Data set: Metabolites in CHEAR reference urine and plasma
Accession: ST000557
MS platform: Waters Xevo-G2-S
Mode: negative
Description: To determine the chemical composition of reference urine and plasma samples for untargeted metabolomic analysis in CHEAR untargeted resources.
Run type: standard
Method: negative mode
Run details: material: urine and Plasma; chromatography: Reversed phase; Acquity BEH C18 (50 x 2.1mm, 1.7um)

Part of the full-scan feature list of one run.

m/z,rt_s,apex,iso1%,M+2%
330.992,322,2.2e3,-,-
314.982,322,1.8e3,-,-
579.005,322,1.8e3,-,-
447.005,322,1.7e3,-,-
669.018,322,1.7e3,-,-
625.025,322,1.6e3,-,-
539.024,322,1.6e3,-,-
240.995,322,1.6e3,-,-
599.020,322,1.5e3,-,-
553.021,322,1.5e3,-,-
287.012,322,1.5e3,-,-
306.989,322,1.4e3,-,-
505.018,322,1.4e3,-,-
276.996,323,2.5e3,-,-
252.989,323,2.4e3,-,-
384.993,323,2.1e3,-,-
396.993,323,2.0e3,-,-
374.997,323,2.0e3,-,-
441.007,323,1.9e3,-,-
129.934,323,1.9e3,-,-
378.985,323,1.8e3,-,-
228.997,323,1.8e3,-,-
376.983,323,1.7e3,-,-
545.008,323,1.7e3,-,-
537.023,323,1.6e3,-,-
563.020,323,1.6e3,-,-
152.896,323,1.6e3,-,-
581.024,323,1.6e3,-,-
495.017,323,1.5e3,-,-
212.996,323,1.4e3,-,-
471.023,323,1.4e3,-,-
620.995,323,1.4e3,-,-
280.990,324,2.6e3,-,-
479.005,324,2.1e3,-,-
531.017,324,1.9e3,-,-
247.005,324,1.8e3,-,-
264.983,324,1.8e3,-,-
237.896,324,1.8e3,-,-
619.020,324,1.7e3,-,-
603.027,324,1.6e3,-,-
679.006,324,1.5e3,-,-
340.982,324,1.4e3,-,-
377.004,324,1.4e3,-,-
401.005,325,3.1e3,-,-
408.992,325,2.6e3,-,-
304.983,325,2.5e3,-,-
575.008,325,2.0e3,-,-
362.988,325,1.9e3,-,-
332.989,325,1.7e3,-,-
469.010,325,1.7e3,-,-
419.001,325,1.7e3,-,-
601.014,325,1.6e3,-,-
251.001,325,1.5e3,-,-
358.992,326,2.5e3,-,-
432.997,326,2.5e3,-,-
483.001,326,2.3e3,-,-
292.984,326,2.2e3,-,-
254.987,326,2.2e3,-,-
287.004,326,2.1e3,-,-
364.991,326,2.0e3,-,-
571.008,326,1.9e3,-,-
421.010,326,1.9e3,-,-
469.017,326,1.9e3,-,-
583.025,326,1.8e3,-,-
296.989,326,1.7e3,-,-
267.008,326,1.7e3,-,-
613.001,326,1.6e3,-,-
415.017,326,1.5e3,-,-
683.040,326,1.5e3,-,-
130.992,326,1.4e3,-,-
422.983,326,1.4e3,-,-
231.932,327,3.0e3,-,-
405.022,327,2.5e3,-,-
403.005,327,2.2e3,-,-
437.005,327,2.1e3,-,-
446.998,327,2.0e3,-,-
371.005,327,2.0e3,-,-
285.000,327,1.9e3,-,-
283.006,327,1.9e3,-,-
369.004,327,1.9e3,-,-
134.893,327,1.7e3,-,-
249.001,327,1.7e3,-,-
307.006,327,1.7e3,-,-
291.016,327,1.6e3,-,-
180.971,327,1.6e3,-,-
501.021,327,1.5e3,-,-
577.012,327,1.5e3,-,-
264.988,328,2.9e3,-,-
320.995,328,2.4e3,-,-
318.979,328,2.3e3,-,-
297.003,328,2.1e3,-,-
380.999,328,1.9e3,-,-
347.003,328,1.8e3,-,-
364.985,328,1.7e3,-,-
129.936,328,1.6e3,-,-
310.995,328,1.6e3,-,-
785.016,328,1.4e3,-,-
187.941,329,3.2e3,-,-
356.996,329,3.1e3,-,-
284.995,329,2.2e3,-,-
455.005,329,2.2e3,-,-
194.907,329,2.0e3,-,-
348.990,329,2.0e3,-,-
450.997,329,2.0e3,-,-
549.008,329,1.7e3,-,-
411.016,329,1.7e3,-,-
315.009,329,1.6e3,-,-
388.990,329,1.6e3,-,-
334.997,330,2.3e3,-,-
563.008,330,1.7e3,-,-
551.008,330,1.5e3,-,-
538.983,330,1.4e3,-,-
363.010,331,2.1e3,-,-
339.009,331,2.1e3,-,-
330.997,331,2.0e3,-,-
130.041,331,1.8e3,-,-
180.983,331,1.7e3,-,-
406.986,331,1.7e3,-,-
375.014,331,1.7e3,-,-
241.013,331,1.6e3,-,-
378.982,331,1.5e3,-,-
665.028,331,1.4e3,-,-
645.013,331,1.4e3,-,-
503.014,331,1.4e3,-,-
190.928,332,2.7e3,-,-
305.000,332,2.4e3,-,-
354.996,332,2.3e3,-,-
487.025,332,1.9e3,-,-
200.998,332,1.7e3,-,-
390.986,332,1.6e3,-,-
298.994,332,1.6e3,-,-
486.989,332,1.5e3,-,-
445.015,332,1.5e3,-,-
321.001,333,3.4e3,-,-
231.929,333,2.9e3,-,-
318.991,333,2.3e3,-,-
464.996,333,2.2e3,-,-
493.006,333,2.1e3,-,-
470.997,333,2.0e3,-,-
451.006,333,1.9e3,-,-
458.997,333,1.8e3,-,-
188.997,333,1.8e3,-,-
270.997,333,1.8e3,-,-
386.988,333,1.8e3,-,-
302.985,333,1.7e3,-,-
545.026,333,1.7e3,-,-
433.005,333,1.6e3,-,-
182.920,333,1.6e3,-,-
691.020,333,1.6e3,-,-
435.003,334,2.2e3,-,-
364.999,334,2.1e3,-,-
179.883,334,2.0e3,-,-
392.995,334,1.9e3,-,-
236.993,334,1.7e3,-,-
329.002,334,1.7e3,-,-
247.004,334,1.6e3,-,-
353.016,334,1.5e3,-,-
527.004,334,1.5e3,-,-
528.999,334,1.5e3,-,-
581.027,334,1.4e3,-,-
717.024,334,1.4e3,-,-
695.012,334,1.4e3,-,-
333.002,335,2.4e3,-,-
322.985,335,2.2e3,-,-
474.999,335,1.8e3,-,-
468.991,335,1.8e3,-,-
350.998,335,1.7e3,-,-
567.015,335,1.6e3,-,-
261.001,335,1.6e3,-,-
360.984,335,1.6e3,-,-
398.990,335,1.4e3,-,-
373.001,336,3.3e3,-,-
421.003,336,2.2e3,-,-
357.007,336,1.9e3,-,-
345.001,336,1.9e3,-,-
397.003,336,1.8e3,-,-
333.008,336,1.7e3,-,-
578.992,336,1.6e3,-,-
271.002,336,1.5e3,-,-
611.003,336,1.5e3,-,-
358.999,337,2.4e3,-,-
368.997,337,2.3e3,-,-
286.996,337,2.1e3,-,-
440.993,337,2.0e3,-,-
467.000,337,1.8e3,-,-
281.011,337,1.8e3,-,-
352.996,337,1.8e3,-,-
433.018,337,1.7e3,-,-
248.995,337,1.7e3,-,-
501.000,337,1.7e3,-,-
460.997,337,1.5e3,-,-
452.988,337,1.4e3,-,-
589.021,337,1.4e3,-,-
408.982,337,1.4e3,-,-
661.024,337,1.4e3,-,-
300.999,338,3.2e3,-,-
264.992,338,3.1e3,-,-
218.988,338,2.8e3,-,-
323.013,338,2.6e3,-,-
388.995,338,2.5e3,-,-
